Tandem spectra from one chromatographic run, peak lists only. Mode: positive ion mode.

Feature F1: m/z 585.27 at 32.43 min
[49.12,8%];[120.25,8%];[140.07,7%];[150.00,8%];[150.47,9%];[157.02,9%];[158.08,7%];[166.62,7%];[198.08,7%];[240.13,7%];[271.14,7%];[289.16,11%];[299.14,100%];[300.14,27%];[301.16,8%];[303.21,8%];[304.51,8%];[313.28,7%];[314.27,8%];[456.83,9%];[489.96,7%];[510.25,7%];[518.32,12%];[534.32,8%];[553.24,8%];[559.85,7%];[585.30,12%];[585.36,7%]

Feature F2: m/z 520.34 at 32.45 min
[103.31,19%];[104.10,17%];[123.11,18%];[146.98,24%];[170.06,15%];[176.76,17%];[176.98,19%];[181.03,15%];[184.07,100%];[193.36,17%];[198.60,17%];[199.63,17%];[233.05,18%];[313.27,17%];[339.22,16%];[372.27,17%];[391.29,18%];[400.91,18%];[412.92,18%];[431.11,15%];[457.86,18%];[459.24,22%];[461.25,18%];[481.76,15%];[507.50,18%];[508.68,22%];[518.31,88%];[520.34,65%]

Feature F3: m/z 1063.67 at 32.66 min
[99.43,34%];[104.11,26%];[184.07,31%];[388.05,28%];[459.24,27%];[478.36,31%];[491.31,32%];[496.34,26%];[509.27,54%];[510.27,48%];[511.25,26%];[518.32,100%];[519.33,69%];[519.36,32%];[547.36,26%];[568.34,44%];[569.34,47%];[653.02,31%];[781.20,26%];[782.55,29%];[901.58,26%];[904.09,29%];[973.97,29%];[1055.75,33%];[1060.61,30%];[1063.65,44%];[1063.67,75%];[1063.76,27%]

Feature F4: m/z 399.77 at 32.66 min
[50.29,32%];[52.18,35%];[56.64,34%];[106.46,38%];[138.53,33%];[158.54,35%];[163.02,35%];[180.11,32%];[185.04,32%];[202.52,34%];[267.61,32%];[269.63,36%];[276.65,36%];[280.67,33%];[307.61,33%];[308.17,33%];[313.20,39%];[321.21,50%];[322.22,35%];[332.15,35%];[338.22,40%];[339.22,54%];[351.87,42%];[365.55,33%];[377.76,100%];[379.27,40%];[386.79,35%];[399.77,58%]

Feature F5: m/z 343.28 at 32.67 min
[72.89,34%];[81.27,43%];[98.99,36%];[112.99,38%];[129.07,43%];[138.53,45%];[166.54,33%];[184.08,73%];[215.07,33%];[240.04,41%];[240.10,100%];[267.64,53%];[276.62,45%];[276.65,50%];[277.16,75%];[292.65,64%];[295.21,32%];[296.20,31%];[302.11,38%];[306.25,33%];[311.54,52%];[313.21,79%];[314.74,39%];[315.69,48%];[320.14,60%];[321.10,39%];[341.18,58%];[343.22,33%]

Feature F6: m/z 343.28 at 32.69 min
[104.49,38%];[106.05,44%];[110.10,34%];[125.00,45%];[128.34,39%];[131.08,37%];[138.53,60%];[147.53,75%];[148.55,48%];[157.55,34%];[170.06,39%];[180.95,46%];[184.07,100%];[240.12,48%];[254.98,35%];[261.65,35%];[264.28,38%];[267.66,43%];[269.13,48%];[276.65,36%];[277.62,55%];[293.14,45%];[311.12,39%];[313.20,44%];[327.63,41%];[331.53,44%];[332.17,44%];[332.70,49%]

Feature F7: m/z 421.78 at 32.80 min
[168.46,20%];[198.97,26%];[275.64,23%];[305.19,20%];[323.22,22%];[324.27,19%];[329.21,20%];[340.22,19%];[342.26,20%];[355.25,28%];[357.24,41%];[371.26,20%];[371.76,20%];[377.75,20%];[379.78,24%];[380.43,23%];[383.19,21%];[386.58,20%];[390.65,24%];[392.34,22%];[396.15,25%];[396.20,24%];[399.32,22%];[399.77,100%];[411.76,19%];[419.19,27%];[419.25,20%];[419.31,20%]

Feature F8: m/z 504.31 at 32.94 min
[105.07,26%];[123.12,20%];[135.12,19%];[166.05,22%];[173.13,31%];[184.06,22%];[197.59,23%];[265.25,20%];[289.43,26%];[300.29,24%];[355.21,21%];[357.55,24%];[360.61,20%];[363.29,100%];[364.29,73%];[364.35,23%];[365.30,33%];[371.35,28%];[377.74,22%];[379.25,22%];[397.28,28%];[400.20,21%];[407.18,23%];[417.74,28%];[456.76,22%];[498.24,21%];[502.52,26%];[504.31,57%]

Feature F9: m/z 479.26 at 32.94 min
[151.98,67%];[161.56,40%];[181.03,35%];[184.08,37%];[199.14,43%];[241.03,73%];[266.97,36%];[272.89,40%];[327.27,36%];[336.63,43%];[337.27,79%];[339.28,33%];[348.16,33%];[357.23,37%];[358.23,52%];[371.26,52%];[377.77,43%];[379.25,35%];[395.25,36%];[399.75,42%];[409.18,42%];[433.25,34%];[434.22,42%];[452.88,46%];[458.22,53%];[459.24,48%];[478.87,35%];[479.26,100%]

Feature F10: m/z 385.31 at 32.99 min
[46.67,30%];[109.11,39%];[117.03,42%];[157.10,33%];[171.12,59%];[184.07,33%];[185.13,41%];[187.15,48%];[198.15,36%];[236.13,33%];[253.19,33%];[272.04,36%];[293.16,44%];[293.20,36%];[300.14,36%];[301.10,32%];[314.67,32%];[316.42,46%];[320.15,40%];[327.77,40%];[344.61,31%];[367.30,100%];[367.38,34%];[371.26,35%];[372.27,38%];[383.23,37%];[385.19,33%];[385.32,65%]

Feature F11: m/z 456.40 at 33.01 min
[144.10,21%];[157.53,17%];[163.01,21%];[189.51,19%];[199.15,18%];[223.02,25%];[257.24,18%];[292.66,20%];[313.27,27%];[314.28,25%];[329.12,20%];[348.65,19%];[357.27,17%];[373.35,22%];[383.22,19%];[393.08,19%];[400.27,17%];[403.20,25%];[403.30,20%];[410.71,18%];[411.45,25%];[413.79,21%];[414.29,23%];[418.25,20%];[429.97,21%];[437.31,24%];[453.73,22%];[456.40,100%]

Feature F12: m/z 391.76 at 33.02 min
[104.11,24%];[162.95,23%];[184.11,27%];[248.66,28%];[280.55,22%];[292.65,26%];[345.60,31%];[348.11,24%];[359.77,22%];[362.26,27%];[363.27,23%];[363.77,23%];[369.75,29%];[371.27,85%];[371.38,23%];[371.77,82%];[371.84,22%];[371.91,24%];[372.27,39%];[372.41,31%];[379.78,26%];[380.27,100%];[380.65,26%];[381.22,28%];[381.29,23%];[381.77,46%];[389.74,24%];[391.79,23%]

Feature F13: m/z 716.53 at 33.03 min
[162.03,18%];[183.96,18%];[184.08,29%];[252.27,31%];[264.27,100%];[282.28,22%];[283.28,17%];[308.30,26%];[510.82,20%];[518.49,59%];[518.53,20%];[519.50,25%];[536.50,56%];[537.50,23%];[537.54,20%];[538.51,26%];[575.50,86%];[576.52,20%];[577.52,49%];[579.53,18%];[584.31,18%];[605.34,21%];[650.39,23%];[698.56,53%];[699.57,33%];[700.56,43%];[705.55,19%];[716.52,34%]

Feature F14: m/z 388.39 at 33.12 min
[107.09,31%];[118.92,28%];[125.00,44%];[136.10,31%];[136.94,28%];[184.07,31%];[192.88,31%];[197.98,31%];[198.97,41%];[262.12,28%];[266.16,33%];[277.92,30%];[278.72,30%];[296.33,93%];[296.37,27%];[314.13,29%];[326.00,32%];[327.13,28%];[330.52,37%];[331.22,36%];[349.08,27%];[362.27,28%];[369.75,36%];[371.27,100%];[378.54,31%];[379.77,27%];[380.26,50%];[388.39,85%]

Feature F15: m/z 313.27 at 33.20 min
[59.15,25%];[109.97,34%];[113.53,32%];[129.53,27%];[136.93,22%];[154.94,28%];[154.97,22%];[157.53,24%];[161.97,26%];[166.07,22%];[174.94,26%];[184.07,34%];[192.95,23%];[198.97,24%];[210.97,30%];[211.00,24%];[247.12,25%];[255.63,44%];[256.13,28%];[267.65,46%];[268.15,26%];[276.65,100%];[277.15,26%];[277.67,23%];[284.88,27%];[285.64,29%];[285.66,41%];[313.27,43%]

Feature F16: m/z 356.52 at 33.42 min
[104.11,36%];[128.14,37%];[138.53,36%];[140.14,100%];[140.54,38%];[157.55,37%];[161.69,40%];[172.56,45%];[180.96,35%];[194.52,41%];[195.97,34%];[197.47,46%];[234.04,38%];[264.27,43%];[267.65,37%];[276.65,35%];[276.99,35%];[277.12,54%];[283.12,36%];[297.62,38%];[308.88,35%];[312.62,37%];[314.03,62%];[327.18,41%];[333.19,35%];[339.10,35%];[354.31,35%];[356.87,40%]

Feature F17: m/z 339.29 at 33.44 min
[111.53,34%];[129.52,28%];[136.93,26%];[139.04,23%];[147.54,28%];[149.55,31%];[153.26,25%];[158.56,33%];[167.04,24%];[184.07,28%];[185.07,23%];[189.49,27%];[232.14,26%];[265.14,22%];[266.29,25%];[269.63,20%];[272.88,23%];[276.65,28%];[277.15,27%];[285.28,27%];[288.66,31%];[306.09,27%];[307.59,26%];[308.74,24%];[321.19,22%];[325.29,27%];[337.06,100%];[339.29,35%]

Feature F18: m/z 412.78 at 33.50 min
[105.12,34%];[109.10,25%];[125.00,46%];[138.52,28%];[147.54,28%];[162.94,30%];[163.01,25%];[166.54,27%];[174.95,30%];[205.04,32%];[217.65,35%];[231.07,25%];[247.64,32%];[248.14,24%];[281.63,24%];[310.08,42%];[319.21,51%];[321.21,100%];[322.21,46%];[323.27,28%];[337.20,53%];[339.22,54%];[340.23,35%];[342.08,35%];[357.24,25%];[371.28,29%];[380.27,31%];[392.80,27%]

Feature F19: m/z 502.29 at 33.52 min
[66.58,16%];[97.10,16%];[107.09,34%];[120.97,17%];[135.02,17%];[136.94,15%];[164.01,36%];[203.19,18%];[256.58,14%];[327.62,17%];[331.04,18%];[332.29,16%];[337.21,34%];[337.46,15%];[341.23,19%];[347.18,15%];[361.28,28%];[363.30,18%];[368.87,16%];[371.77,14%];[373.61,15%];[402.35,16%];[450.48,15%];[459.24,19%];[460.25,15%];[484.93,17%];[500.29,14%];[502.29,100%]

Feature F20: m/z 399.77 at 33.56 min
[150.53,35%];[182.61,33%];[216.51,31%];[219.18,31%];[237.46,31%];[241.62,33%];[284.11,35%];[285.20,30%];[298.65,35%];[308.62,35%];[311.19,77%];[319.20,32%];[322.24,32%];[323.12,30%];[331.19,34%];[339.23,34%];[340.22,30%];[343.19,29%];[357.23,30%];[365.86,34%];[368.20,45%];[377.76,100%];[378.26,38%];[380.27,57%];[380.43,36%];[386.76,29%];[388.25,30%];[389.77,42%]

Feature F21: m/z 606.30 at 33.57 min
[57.22,28%];[59.34,23%];[104.11,42%];[113.74,25%];[162.95,25%];[162.96,27%];[178.09,28%];[180.96,23%];[192.95,23%];[258.04,23%];[321.04,28%];[321.21,29%];[348.63,23%];[425.36,26%];[438.84,23%];[475.20,31%];[478.69,27%];[480.34,23%];[497.36,24%];[507.75,25%];[508.76,26%];[521.32,27%];[531.80,23%];[547.31,24%];[549.30,27%];[560.33,30%];[561.29,23%];[606.32,100%]

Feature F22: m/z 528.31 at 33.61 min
[58.97,27%];[89.15,24%];[91.05,26%];[104.11,27%];[107.08,34%];[139.13,26%];[163.02,24%];[184.07,51%];[184.64,24%];[185.09,27%];[186.08,38%];[240.02,25%];[240.09,33%];[281.63,25%];[341.30,34%];[342.31,24%];[354.30,29%];[361.13,28%];[389.30,47%];[421.28,53%];[483.25,28%];[509.60,27%];[510.29,27%];[510.79,33%];[525.28,26%];[526.29,80%];[526.37,30%];[528.32,100%]

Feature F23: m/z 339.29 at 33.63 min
[80.43,35%];[138.53,46%];[148.53,45%];[166.54,32%];[167.12,32%];[192.95,32%];[203.18,28%];[214.04,42%];[215.23,45%];[240.03,34%];[264.27,35%];[280.65,100%];[281.28,36%];[281.66,28%];[286.15,28%];[290.17,43%];[301.13,29%];[303.30,32%];[304.23,30%];[312.89,32%];[320.14,29%];[323.22,35%];[337.11,45%];[337.19,32%];[339.16,32%];[339.20,32%];[339.23,35%];[339.28,55%]

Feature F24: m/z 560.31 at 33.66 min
[104.11,25%];[158.96,15%];[159.62,17%];[184.07,22%];[185.08,15%];[229.02,18%];[260.06,15%];[280.65,19%];[289.07,18%];[298.93,15%];[301.29,18%];[332.12,15%];[339.29,17%];[360.62,16%];[361.13,18%];[385.25,15%];[394.75,15%];[457.21,38%];[473.31,17%];[475.21,15%];[486.28,14%];[518.26,29%];[521.54,14%];[539.24,15%];[541.32,16%];[552.31,16%];[558.50,15%];[560.31,100%]

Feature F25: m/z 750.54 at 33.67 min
[56.20,21%];[62.61,21%];[73.78,24%];[95.09,21%];[136.11,21%];[145.13,21%];[157.11,21%];[164.01,22%];[184.08,100%];[201.17,25%];[285.51,21%];[330.27,26%];[337.16,23%];[339.29,40%];[361.28,32%];[390.28,35%];[485.26,26%];[522.38,32%];[544.35,22%];[545.33,26%];[553.83,21%];[609.52,24%];[611.53,25%];[613.53,22%];[631.94,23%];[746.56,23%];[746.60,21%];[750.54,37%]

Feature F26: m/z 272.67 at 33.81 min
[125.00,23%];[125.07,22%];[132.52,29%];[135.11,21%];[138.98,16%];[146.96,25%];[149.55,100%];[150.05,29%];[158.55,27%];[184.99,27%];[195.16,19%];[198.17,20%];[215.18,14%];[221.00,21%];[224.01,18%];[229.09,24%];[236.93,19%];[240.10,24%];[241.02,36%];[243.07,22%];[247.00,20%];[257.20,21%];[260.08,20%];[261.03,28%];[263.67,21%];[270.23,16%];[271.12,22%];[272.67,31%]

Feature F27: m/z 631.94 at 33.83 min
[72.95,35%];[104.10,100%];[146.98,64%];[172.94,45%];[265.26,35%];[289.02,36%];[339.29,56%];[364.61,37%];[372.19,42%];[398.34,36%];[424.23,48%];[457.71,48%];[485.25,56%];[511.76,36%];[520.51,62%];[523.35,73%];[541.32,58%];[543.48,33%];[544.24,36%];[544.33,66%];[545.32,55%];[560.81,42%];[578.32,49%];[584.32,36%];[629.28,35%];[630.32,59%];[631.93,74%];[632.07,33%]

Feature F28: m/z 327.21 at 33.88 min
[98.98,42%];[104.11,32%];[107.08,46%];[120.52,42%];[125.00,29%];[129.53,38%];[136.93,62%];[138.53,32%];[147.53,36%];[157.54,60%];[166.55,34%];[166.94,37%];[193.48,30%];[210.97,28%];[211.00,28%];[234.90,34%];[235.14,33%];[240.11,51%];[280.65,62%];[281.16,64%];[289.67,62%];[304.39,30%];[304.63,40%];[305.74,27%];[311.59,38%];[321.61,38%];[327.21,100%];[327.27,51%]

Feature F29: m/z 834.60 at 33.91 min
[104.11,26%];[139.11,21%];[158.91,21%];[167.99,21%];[183.81,21%];[184.08,100%];[185.07,21%];[240.19,21%];[265.25,18%];[339.30,23%];[385.27,21%];[402.04,17%];[463.10,25%];[485.27,44%];[522.36,20%];[544.33,36%];[545.33,20%];[546.35,17%];[593.17,21%];[647.75,20%];[651.54,29%];[652.62,24%];[674.94,20%];[674.97,24%];[746.40,18%];[778.42,21%];[782.53,19%];[834.59,51%]

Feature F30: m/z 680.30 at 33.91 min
[46.56,20%];[64.70,26%];[67.08,25%];[102.09,21%];[120.07,23%];[123.12,22%];[125.10,27%];[146.98,28%];[184.07,100%];[186.08,23%];[248.08,22%];[320.59,24%];[326.31,23%];[339.29,25%];[406.26,21%];[462.54,23%];[464.14,26%];[478.25,20%];[536.91,21%];[544.34,81%];[545.35,40%];[570.31,21%];[597.89,20%];[612.33,22%];[627.06,20%];[630.94,23%];[635.41,24%];[677.40,20%]

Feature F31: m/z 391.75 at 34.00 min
[104.10,34%];[136.93,32%];[138.53,34%];[149.02,50%];[168.11,34%];[184.07,73%];[184.12,44%];[203.01,33%];[239.64,39%];[252.64,37%];[256.66,35%];[264.27,75%];[265.28,49%];[266.97,37%];[311.07,34%];[311.19,34%];[343.01,34%];[348.75,37%];[362.26,38%];[362.69,33%];[364.25,40%];[370.75,38%];[371.27,100%];[371.77,84%];[372.75,31%];[380.27,65%];[389.29,32%];[391.75,34%]

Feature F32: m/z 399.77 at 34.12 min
[87.10,39%];[99.57,40%];[182.63,54%];[191.63,42%];[199.21,44%];[228.98,38%];[256.04,38%];[264.27,61%];[267.62,42%];[294.22,38%];[307.25,42%];[311.19,56%];[313.20,50%];[319.20,39%];[321.21,57%];[322.24,36%];[339.22,58%];[347.21,39%];[357.23,79%];[358.12,39%];[367.20,38%];[377.76,100%];[378.22,49%];[378.75,58%];[388.77,36%];[393.47,42%];[397.23,48%];[399.77,37%]

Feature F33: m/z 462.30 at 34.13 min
[116.08,44%];[119.08,41%];[138.54,36%];[144.04,41%];[163.02,34%];[164.92,36%];[173.50,41%];[214.58,36%];[226.59,35%];[229.03,41%];[263.08,38%];[273.13,35%];[280.63,35%];[319.19,33%];[321.22,36%];[339.22,87%];[345.17,35%];[349.11,36%];[414.30,76%];[419.25,33%];[420.26,37%];[424.59,43%];[427.91,55%];[436.24,37%];[440.93,40%];[442.26,40%];[453.21,38%];[462.30,100%]

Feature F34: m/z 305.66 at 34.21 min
[120.52,35%];[131.00,39%];[136.93,53%];[138.53,52%];[157.53,52%];[158.54,41%];[159.55,49%];[162.94,41%];[172.96,48%];[187.10,39%];[196.92,39%];[228.99,38%];[233.74,40%];[234.95,51%];[240.10,69%];[253.70,50%];[259.63,100%];[260.13,50%];[268.64,44%];[274.13,36%];[280.65,44%];[281.15,58%];[282.65,45%];[285.28,36%];[289.68,46%];[305.29,76%];[305.66,68%];[305.70,60%]

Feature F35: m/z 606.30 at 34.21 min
[86.02,23%];[104.10,44%];[180.95,22%];[184.08,50%];[198.97,26%];[206.01,23%];[274.03,29%];[321.21,25%];[342.34,23%];[365.69,26%];[425.31,21%];[463.22,26%];[475.21,46%];[475.70,20%];[476.22,25%];[484.26,24%];[493.14,20%];[498.16,20%];[504.29,21%];[537.03,24%];[561.80,27%];[581.33,20%];[588.57,20%];[588.90,25%];[590.55,23%];[602.35,23%];[606.30,100%];[606.38,21%]

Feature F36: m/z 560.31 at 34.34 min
[104.11,37%];[118.03,30%];[136.93,23%];[173.01,30%];[179.98,29%];[184.08,22%];[192.96,76%];[209.12,25%];[210.96,31%];[214.99,29%];[327.58,29%];[340.29,24%];[361.14,25%];[371.27,29%];[399.71,30%];[414.74,29%];[419.18,24%];[446.28,24%];[475.22,94%];[475.30,24%];[487.74,26%];[508.74,33%];[518.25,87%];[526.79,28%];[539.25,25%];[558.27,25%];[558.64,25%];[560.31,100%]

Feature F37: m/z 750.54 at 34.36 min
[49.75,23%];[95.09,32%];[109.21,25%];[121.10,27%];[141.73,31%];[180.05,28%];[184.02,26%];[184.07,100%];[243.49,24%];[262.98,27%];[273.00,25%];[284.31,30%];[339.28,23%];[361.27,34%];[364.28,24%];[475.23,25%];[480.30,28%];[481.31,35%];[482.37,39%];[522.35,23%];[544.34,34%];[610.50,23%];[611.56,27%];[673.48,31%];[746.52,37%];[746.62,23%];[747.63,23%];[750.54,53%]

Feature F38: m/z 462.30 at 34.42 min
[126.00,11%];[133.10,12%];[157.55,18%];[177.02,13%];[198.16,17%];[202.03,10%];[223.97,11%];[280.64,13%];[288.60,14%];[289.62,11%];[290.68,13%];[313.46,14%];[321.20,13%];[337.29,13%];[341.23,11%];[365.33,10%];[381.33,11%];[386.62,15%];[389.23,12%];[399.24,19%];[399.28,10%];[400.21,10%];[400.25,11%];[417.23,39%];[417.30,13%];[418.24,18%];[426.06,13%];[460.28,100%]

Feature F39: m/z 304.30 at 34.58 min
[55.97,41%];[89.31,35%];[122.52,46%];[124.56,24%];[129.52,42%];[138.99,28%];[154.94,25%];[157.53,23%];[158.55,39%];[181.05,24%];[184.07,24%];[201.17,30%];[205.60,39%];[206.03,27%];[255.14,31%];[271.65,28%];[280.07,26%];[280.65,34%];[281.15,30%];[281.67,40%];[282.17,35%];[282.67,26%];[283.52,38%];[290.16,33%];[290.66,78%];[291.04,25%];[302.18,26%];[304.30,100%]

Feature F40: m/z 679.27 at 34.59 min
[104.07,19%];[125.00,22%];[146.98,19%];[154.44,18%];[163.03,17%];[184.07,100%];[185.09,20%];[278.14,18%];[296.15,19%];[303.11,60%];[309.12,95%];[310.12,27%];[327.06,20%];[341.31,18%];[381.14,23%];[411.61,18%];[435.31,19%];[485.26,33%];[486.27,28%];[503.37,23%];[534.48,19%];[544.34,69%];[545.34,18%];[623.21,19%];[655.95,17%];[677.42,17%];[679.27,38%];[679.34,18%]

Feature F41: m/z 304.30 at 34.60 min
[106.06,42%];[129.53,42%];[150.61,39%];[151.04,36%];[158.56,33%];[173.54,33%];[190.97,28%];[201.12,35%];[212.24,34%];[213.24,30%];[218.99,29%];[223.68,34%];[253.02,29%];[256.17,31%];[268.65,50%];[272.66,32%];[273.17,32%];[280.18,28%];[280.65,34%];[281.16,80%];[283.66,41%];[290.67,35%];[291.63,30%];[291.69,30%];[297.15,40%];[300.64,33%];[302.22,60%];[304.30,100%]

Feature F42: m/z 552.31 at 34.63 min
[113.94,47%];[142.94,34%];[145.10,47%];[146.01,33%];[195.00,36%];[243.99,35%];[264.28,42%];[315.94,51%];[317.07,41%];[327.22,34%];[336.69,60%];[363.65,40%];[369.36,38%];[376.59,42%];[413.29,36%];[421.22,35%];[482.29,45%];[482.35,34%];[492.42,35%];[506.85,41%];[509.27,50%];[532.42,56%];[534.53,37%];[544.25,35%];[549.32,39%];[549.37,37%];[550.31,39%];[552.30,100%]

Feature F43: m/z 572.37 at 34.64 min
[87.57,13%];[104.11,21%];[120.08,13%];[125.00,14%];[132.88,16%];[147.01,15%];[149.02,13%];[169.10,12%];[184.08,100%];[204.07,12%];[226.10,12%];[232.14,14%];[264.27,12%];[282.36,12%];[283.29,13%];[313.26,13%];[372.46,14%];[392.85,12%];[401.27,15%];[404.26,14%];[406.55,16%];[409.75,17%];[412.27,16%];[502.33,12%];[548.80,12%];[554.50,15%];[570.29,12%];[572.37,91%]

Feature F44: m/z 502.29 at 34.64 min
[136.94,30%];[164.01,33%];[195.01,37%];[211.86,27%];[225.51,32%];[334.32,54%];[339.30,45%];[363.28,28%];[365.28,42%];[367.23,35%];[371.26,29%];[372.80,28%];[413.79,28%];[441.22,39%];[442.24,29%];[443.25,80%];[448.72,34%];[459.26,59%];[459.30,29%];[464.27,27%];[477.81,30%];[478.27,32%];[479.33,28%];[484.30,33%];[485.25,33%];[492.35,28%];[500.35,28%];[502.29,100%]

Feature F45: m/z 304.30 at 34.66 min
[91.06,49%];[113.00,33%];[137.01,39%];[157.54,49%];[164.95,40%];[177.16,45%];[179.60,51%];[185.05,42%];[212.24,83%];[213.25,43%];[221.10,33%];[242.14,42%];[257.60,57%];[261.16,43%];[263.16,35%];[263.90,34%];[281.15,51%];[282.64,50%];[286.16,35%];[290.16,30%];[298.00,31%];[300.58,34%];[302.15,42%];[304.02,47%];[304.14,34%];[304.18,37%];[304.29,100%];[304.34,81%]

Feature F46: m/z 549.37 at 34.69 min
[52.81,7%];[97.17,9%];[123.11,8%];[125.00,16%];[125.63,7%];[133.10,7%];[144.79,10%];[158.10,7%];[164.18,10%];[165.35,9%];[184.07,100%];[191.05,8%];[225.78,7%];[252.13,8%];[341.31,8%];[379.66,8%];[392.28,8%];[426.32,9%];[446.35,8%];[467.79,8%];[491.28,7%];[504.96,8%];[514.30,8%];[519.02,7%];[528.75,7%];[546.29,7%];[549.28,8%];[549.38,17%]

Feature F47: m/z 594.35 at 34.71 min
[104.11,42%];[146.98,39%];[178.00,26%];[180.03,29%];[290.22,27%];[339.21,30%];[366.80,30%];[379.75,54%];[401.26,42%];[425.28,31%];[452.22,36%];[460.80,49%];[465.25,30%];[481.32,32%];[505.33,31%];[511.28,35%];[522.36,32%];[524.29,28%];[535.27,69%];[535.37,41%];[554.99,30%];[573.41,30%];[573.49,29%];[574.95,33%];[591.59,39%];[592.30,27%];[594.35,100%];[594.51,49%]

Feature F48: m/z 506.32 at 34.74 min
[124.99,34%];[142.68,31%];[151.14,33%];[166.59,49%];[184.08,100%];[197.04,29%];[233.06,27%];[240.10,26%];[264.27,26%];[295.20,29%];[365.31,98%];[366.31,29%];[367.31,31%];[369.64,31%];[371.27,35%];[371.76,35%];[372.27,31%];[379.27,32%];[383.58,34%];[445.28,34%];[460.28,28%];[461.11,33%];[475.18,27%];[475.22,34%];[492.35,29%];[496.37,32%];[503.32,26%];[504.32,30%]

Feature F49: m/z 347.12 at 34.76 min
[106.83,28%];[106.97,5%];[107.08,24%];[151.05,19%];[165.71,3%];[176.94,22%];[184.07,16%];[190.64,21%];[193.14,21%];[194.58,25%];[210.97,15%];[231.92,3%];[236.99,20%];[267.98,23%];[284.89,22%];[293.67,17%];[302.88,28%];[305.73,24%];[309.15,21%];[315.15,35%];[316.14,24%];[327.26,24%];[332.75,21%];[337.38,9%];[341.24,5%];[347.13,100%];[347.24,20%];[347.48,7%]

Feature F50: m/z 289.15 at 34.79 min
[73.39,34%];[110.10,26%];[111.51,23%];[120.42,14%];[147.73,25%];[149.55,18%];[161.82,8%];[162.94,27%];[165.71,9%];[167.01,23%];[178.95,18%];[194.99,29%];[208.10,33%];[213.00,28%];[213.10,28%];[224.10,31%];[233.09,31%];[240.91,19%];[248.14,25%];[261.63,25%];[266.64,23%];[277.15,24%];[280.53,27%];[289.15,100%];[289.25,27%];[289.29,19%]

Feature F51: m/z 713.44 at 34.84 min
[161.14,23%];[166.28,23%];[184.07,33%];[187.09,20%];[208.43,20%];[220.46,22%];[247.24,23%];[252.27,42%];[252.30,24%];[253.28,23%];[264.27,100%];[265.27,38%];[449.55,21%];[469.83,21%];[505.98,19%];[506.54,19%];[536.50,64%];[547.39,23%];[573.46,20%];[575.51,34%];[576.50,21%];[577.49,40%];[577.52,41%];[587.32,21%];[616.36,24%];[698.55,94%];[699.55,38%];[713.44,44%]

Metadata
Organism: Mus musculus
Acquired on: maXis
Study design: Mass spectrometry of mouse samples from a maternal immune stimulation model of autism. Samples cover feces, intestine, cecum, brain and serum, plus plant feed and control runs.
Material: intestine
Data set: Autism MIA mouse model 20140808
Keywords: proteomics
Accession: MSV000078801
